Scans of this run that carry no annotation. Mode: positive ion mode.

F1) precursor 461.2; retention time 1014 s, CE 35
133.1	99
162.9	44
191.0	129
193.1	999
195.0	71
207.0	569
209.0	181
225.0	56
269.1	96
280.9	117
288.8	45
298.6	145
299.2	131
324.7	108
342.9	41
363.1	58
370.2	46
442.8	72

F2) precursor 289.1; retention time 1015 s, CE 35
109.0	151
127.0	255
149.0	136
157.1	381
161.1	154
175.0	196
187.1	142
199.2	199
224.8	165
227.0	176
229.1	280
243.2	272
245.2	227
253.1	297
261.1	192
270.5	682
271.1	999
280.0	144

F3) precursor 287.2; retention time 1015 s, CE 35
125.0	999
149.0	13
161.1	13
177.1	14
198.0	12
203.1	78
206.0	16
223.1	28
225.0	53
227.3	16
241.2	119
243.1	16
245.0	14
251.0	17
258.9	21
268.5	87
269.2	118
278.2	14

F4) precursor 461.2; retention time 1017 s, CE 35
133.0	58
190.9	83
192.9	889
207.0	999
209.1	233
225.0	274
251.2	65
269.1	82
280.9	158
282.5	58
289.0	61
298.9	174
324.9	43
327.1	51
363.1	49
370.2	89
371.1	51
443.0	45

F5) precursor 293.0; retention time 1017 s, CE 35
177.0	144
200.9	13
202.9	501
229.1	12
230.9	32
247.0	999
248.9	13
257.0	12
274.9	350

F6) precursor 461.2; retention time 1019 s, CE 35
163.0	68
177.1	62
190.8	175
193.1	999
207.1	876
209.1	340
210.9	80
224.9	118
227.0	57
280.7	152
288.8	99
298.9	213
307.1	64
324.9	209
327.1	74
369.9	81
372.2	89
443.0	103

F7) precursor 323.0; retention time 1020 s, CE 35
119.1	25
131.0	25
161.0	13
175.1	14
189.0	19
207.0	34
217.1	18
233.0	362
248.9	35
258.9	17
260.9	950
263.1	19
276.9	384
278.0	72
279.0	221
286.9	340
295.2	14
304.9	999

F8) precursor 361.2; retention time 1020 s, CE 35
199.2	76
231.0	107
245.1	88
263.1	80
271.0	265
275.4	57
289.3	180
290.0	99
301.2	96
306.8	139
315.2	143
317.0	300
324.9	572
325.9	999
340.8	69
342.5	816
343.2	909
344.0	765

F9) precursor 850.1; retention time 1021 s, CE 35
658.1	501
687.3	999

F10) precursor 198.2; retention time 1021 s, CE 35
67.1	174
68.9	679
79.0	177
81.0	478
83.0	940
86.0	196
92.9	329
94.9	494
97.0	999
100.0	314
107.0	622
111.1	404
114.0	258
121.1	666
125.1	286
128.1	327
163.1	310
180.1	656

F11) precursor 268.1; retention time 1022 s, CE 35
89.1	130
134.9	147
150.5	92
182.1	111
196.1	244
201.1	66
205.2	96
208.1	70
210.2	75
222.1	204
232.1	70
232.9	334
240.2	141
241.0	82
249.1	81
250.5	999
251.4	127
253.2	115

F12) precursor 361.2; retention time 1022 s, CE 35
163.7	75
181.0	75
199.0	136
231.2	69
265.0	79
271.0	318
276.5	70
289.7	133
299.0	65
300.9	74
314.7	107
317.0	232
324.9	476
325.8	808
341.2	75
342.4	196
343.1	999
344.0	799

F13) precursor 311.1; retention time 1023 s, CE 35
116.9	13
119.0	36
145.0	26
163.0	236
180.9	999
217.1	11
235.0	125
247.1	14
265.0	14
275.1	23
283.2	14
293.0	119

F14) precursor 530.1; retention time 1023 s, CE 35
247.8	202
275.5	205
276.1	498
294.1	92
305.9	128
322.0	129
324.1	152
338.4	96
349.1	100
367.8	999
377.9	73
396.0	592
439.5	157
440.2	193
449.2	209
461.9	149
486.0	257
511.9	272

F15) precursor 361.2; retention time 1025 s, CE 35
180.8	68
199.1	110
231.2	147
270.8	210
277.3	51
280.2	53
289.0	127
289.8	153
306.5	52
307.3	57
308.0	87
315.1	189
317.1	140
324.9	799
325.9	783
342.8	674
343.9	999
351.4	63

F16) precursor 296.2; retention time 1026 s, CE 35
176.8	31
178.0	23
178.9	33
206.2	73
207.2	29
214.7	50
220.3	23
221.1	49
224.2	35
229.3	40
236.6	23
238.2	60
239.2	28
250.3	54
251.2	134
278.2	549
279.1	999
286.5	36

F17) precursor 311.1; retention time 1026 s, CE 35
117.0	12
119.0	40
144.9	23
163.0	241
180.1	15
181.0	999
235.1	140
247.1	10
275.1	26
283.0	20
292.6	17
293.2	117

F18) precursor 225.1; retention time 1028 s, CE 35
86.8	46
105.0	71
126.9	60
137.0	60
147.1	91
151.1	59
161.0	41
163.0	57
165.0	65
179.0	155
181.0	49
183.0	73
184.0	111
189.1	109
197.0	135
207.0	999
208.0	69
209.0	298

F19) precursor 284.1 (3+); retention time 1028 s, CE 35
94.9	111
96.8	100
104.9	243
107.1	81
109.0	112
126.9	88
135.1	261
148.9	82
230.8	375
238.1	103
239.2	131
242.2	83
247.3	188
248.3	568
249.0	999
265.4	611
266.1	237
270.1	420

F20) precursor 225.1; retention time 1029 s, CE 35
105.0	107
109.0	40
126.9	56
147.0	148
151.0	44
162.9	53
164.6	53
165.2	64
177.1	42
179.1	181
183.1	114
184.0	98
189.0	117
197.1	218
207.1	999
208.4	86
209.1	293
211.2	44

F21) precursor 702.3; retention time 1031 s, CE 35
512.0	826
522.3	593
568.4	353
631.0	999
684.4	563

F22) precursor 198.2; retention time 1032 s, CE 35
69.0	569
72.0	167
78.9	270
81.0	421
83.0	999
86.0	172
92.9	488
95.0	404
97.1	847
100.0	318
107.1	612
111.1	366
114.0	285
121.0	602
128.0	380
163.1	313
180.1	576
181.1	167

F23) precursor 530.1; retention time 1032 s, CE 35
197.1	264
247.0	251
248.2	692
276.1	608
306.0	784
324.0	327
340.7	251
350.2	512
353.9	919
358.3	475
367.7	359
377.9	371
396.0	999
413.1	380
440.2	496
469.7	378
486.4	420
511.2	739

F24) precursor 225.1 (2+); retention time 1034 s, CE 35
105.0	45
127.1	87
137.1	47
147.1	52
149.0	58
151.1	51
163.1	92
164.9	107
179.1	140
181.0	50
183.0	75
184.0	136
189.1	95
195.1	39
197.1	206
207.1	999
208.4	139
209.1	357

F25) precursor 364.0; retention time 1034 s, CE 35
150.2	102
197.3	76
207.1	70
212.1	74
213.0	98
256.0	162
271.3	67
273.8	98
283.2	174
302.1	295
304.1	308
315.8	137
318.9	67
320.0	999
321.5	73
345.2	536
346.1	165
354.7	87

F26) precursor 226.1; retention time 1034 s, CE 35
120.0	39
145.1	16
147.9	20
152.2	12
162.9	76
167.0	18
180.0	41
181.1	28
183.1	11
185.1	29
190.3	62
191.0	231
195.8	24
208.1	999
209.0	904
210.0	36
217.0	13

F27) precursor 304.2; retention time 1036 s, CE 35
123.0	77
124.0	54
131.1	52
141.1	122
198.9	71
203.0	60
215.9	136
242.0	54
244.8	59
257.9	80
258.9	109
260.1	86
261.4	52
263.0	225
280.6	64
286.1	550
286.9	999
294.6	77

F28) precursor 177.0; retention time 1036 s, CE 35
95.0	52
105.0	15
117.0	11
129.0	74
131.0	15
140.9	999
148.9	35
158.9	142

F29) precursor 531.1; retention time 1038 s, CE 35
249.0	25
277.0	253
289.1	61
306.3	43
307.0	246
308.9	44
336.8	151
351.0	85
358.7	15
363.0	12
369.0	214
376.6	15
394.7	54
397.0	999
401.3	18
413.0	111
470.9	14
512.7	18

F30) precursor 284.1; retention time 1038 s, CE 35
81.0	92
95.0	160
104.9	356
109.2	138
121.0	164
135.1	100
149.1	87
230.9	424
238.1	171
239.1	109
239.9	104
247.2	455
248.3	496
249.1	999
256.3	119
265.3	435
266.2	360
270.0	645

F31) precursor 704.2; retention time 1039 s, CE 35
218.9	558
286.9	647
304.5	92
315.1	192
346.9	531
365.0	999
396.4	316
415.1	101
431.3	131
433.0	151
451.0	339
514.1	122
520.9	241
539.1	202
626.3	136
633.1	233
668.4	101
686.2	279

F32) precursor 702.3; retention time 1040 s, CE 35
278.1	199
337.8	354
496.0	279
528.1	237
535.1	999
536.1	989
549.8	739
567.9	570
641.3	430
670.0	315

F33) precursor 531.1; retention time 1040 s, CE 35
248.9	16
276.9	214
289.0	39
307.0	187
308.9	52
336.8	149
339.0	15
351.1	65
355.2	14
368.9	241
376.2	14
377.0	14
381.1	11
394.9	44
397.0	999
413.0	93

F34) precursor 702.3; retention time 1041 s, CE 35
356.2	218
512.3	333
535.3	833
536.0	999
569.5	542
683.9	427

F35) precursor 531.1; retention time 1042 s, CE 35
248.9	22
277.0	229
278.8	17
289.0	25
306.9	324
309.0	77
332.9	13
336.7	115
339.3	12
351.0	117
359.2	15
369.0	220
376.9	40
395.0	46
396.9	999
411.1	21
413.0	120

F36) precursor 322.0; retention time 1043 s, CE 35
129.9	14
231.9	13
259.0	13
263.3	12
275.0	31
276.1	32
277.9	999
279.1	13
286.1	12
293.1	14
303.2	33
304.1	64
312.5	12

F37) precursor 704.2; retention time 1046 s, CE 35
219.0	330
272.8	106
287.1	214
299.0	47
302.7	156
346.9	293
365.0	999
365.6	43
432.7	47
443.5	92
457.1	92
485.3	44
503.0	66
520.2	49
521.1	153
522.6	72
538.6	96
614.8	47

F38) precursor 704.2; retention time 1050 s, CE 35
269.1	147
287.0	240
321.7	101
329.1	448
347.1	396
365.0	999
382.4	82
414.8	140
432.1	124
432.9	85
505.1	95
521.1	385
569.1	78
618.3	128
632.6	79
650.8	99
668.9	164
685.9	127

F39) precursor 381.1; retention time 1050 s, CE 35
131.1	168
183.1	29
200.9	520
219.0	484
246.8	56
251.3	23
265.1	120
274.9	48
281.2	23
291.0	204
293.2	48
306.9	25
319.1	601
321.0	44
335.0	62
337.1	112
344.8	102
363.0	999

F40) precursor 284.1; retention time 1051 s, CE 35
95.0	94
104.9	248
109.1	80
123.2	52
130.2	50
135.1	154
149.1	126
163.1	97
171.7	57
230.9	290
241.9	108
247.2	288
248.3	613
249.0	999
265.2	272
266.2	306
267.1	78
270.2	389

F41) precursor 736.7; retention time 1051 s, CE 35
439.7	397
497.2	999
553.9	585
602.1	440

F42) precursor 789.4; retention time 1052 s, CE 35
691.1	999

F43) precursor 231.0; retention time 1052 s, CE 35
70.9	164
111.0	56
114.9	59
125.0	77
127.0	45
140.9	67
143.1	999
146.9	41
153.0	59
169.0	67
171.0	214
185.0	230
187.1	53
188.9	49
195.1	78
203.1	203
212.1	108
213.0	689

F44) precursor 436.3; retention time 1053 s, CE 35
148.9	34
241.3	14
273.3	23
278.7	14
348.1	19
377.3	37
391.0	999
392.0	31
417.9	18
419.0	27

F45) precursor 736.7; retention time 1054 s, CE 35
561.1	999
639.1	818
671.4	988
719.3	628

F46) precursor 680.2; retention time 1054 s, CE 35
191.1	152
254.8	240
298.9	260
306.9	462
321.1	186
340.5	299
364.9	999
471.1	228
472.5	171
496.3	294
529.7	189
538.9	132
547.4	141
620.4	125
644.1	166
645.0	564
660.2	119
662.7	636

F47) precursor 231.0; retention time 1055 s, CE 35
70.8	161
110.9	81
125.0	71
127.0	95
141.1	93
143.0	999
146.9	61
168.9	72
170.9	219
183.0	86
184.2	73
185.1	159
187.0	59
189.2	59
195.0	71
203.0	161
212.2	111
213.1	688

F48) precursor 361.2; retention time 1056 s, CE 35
181.1	105
199.0	94
271.0	351
272.5	71
279.1	59
289.2	77
290.1	113
296.1	67
300.9	73
307.4	70
313.1	96
314.4	91
315.0	117
324.7	601
325.9	903
333.3	73
342.8	999
343.9	741

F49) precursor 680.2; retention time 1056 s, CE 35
281.0	418
288.8	251
299.1	143
304.4	173
307.0	999
322.9	212
364.6	332
365.5	250
428.8	279
460.5	346
472.2	246
488.6	826
503.7	293
582.8	253
619.1	289
644.9	617
662.2	639
662.8	568

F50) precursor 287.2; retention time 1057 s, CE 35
125.0	999
174.9	17
177.1	20
187.0	21
191.2	15
199.0	29
203.0	116
206.2	18
213.1	13
215.1	29
223.0	15
225.0	28
226.9	16
241.1	64
250.9	28
268.4	41
269.2	195
287.2	12

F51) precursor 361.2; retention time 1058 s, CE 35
164.2	154
181.0	140
199.0	190
231.2	175
244.9	82
268.9	107
270.9	150
289.2	91
290.2	234
301.3	166
307.9	116
314.8	110
317.3	172
324.8	275
325.9	816
342.7	374
343.3	999
344.2	378

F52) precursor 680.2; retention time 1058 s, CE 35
254.8	316
281.0	158
286.0	247
298.8	141
309.1	167
356.9	124
365.0	377
454.5	123
458.0	92
459.8	211
472.6	141
488.2	86
498.0	135
529.0	176
545.7	224
582.1	271
644.6	116
662.6	999

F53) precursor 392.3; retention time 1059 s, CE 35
149.0	999
150.0	525
166.9	232
168.0	124
260.3	306
261.5	45
278.8	217
280.1	217
287.2	46
302.0	146
304.1	37
315.0	37
331.9	101
345.7	64
346.8	73
348.1	29
374.1	224
375.2	101

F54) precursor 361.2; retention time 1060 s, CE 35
198.9	119
209.3	107
231.2	216
271.0	149
273.1	69
283.4	106
288.6	127
289.8	132
301.1	211
306.1	90
314.9	68
317.1	80
324.5	141
325.6	999
331.1	69
333.1	96
342.8	968
343.9	832

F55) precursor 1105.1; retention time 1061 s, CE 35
788.9	999

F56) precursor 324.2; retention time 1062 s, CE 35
212.1	31
268.1	999
279.0	14

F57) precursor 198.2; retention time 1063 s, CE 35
67.0	189
69.0	441
79.0	159
81.0	410
83.0	999
85.9	191
93.0	392
95.0	446
97.0	707
100.0	202
107.0	571
109.0	146
111.0	292
114.0	394
121.0	388
125.0	199
163.1	233
180.0	722

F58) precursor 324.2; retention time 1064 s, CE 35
212.0	25
268.1	999
279.0	12
306.1	11

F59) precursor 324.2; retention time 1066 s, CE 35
212.1	30
268.2	999
278.8	19

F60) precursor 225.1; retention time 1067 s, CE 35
99.0	47
104.9	87
111.0	40
122.9	49
146.9	107
151.0	57
165.1	86
167.0	40
169.1	64
179.1	219
183.1	57
183.9	71
189.1	96
196.6	66
197.2	142
207.0	999
209.0	310
211.0	41

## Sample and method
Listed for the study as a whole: Petroselinum crispum, blank sample
Instrument: LTQ-FT (Thermo Fisher Scientific)
Sample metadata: tissue: shoot; treatment: greenhouse grown, 15N labeled; organism: Petroselinum crispum; cultivar: Paramount
Data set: LC-MS analysis of parsley
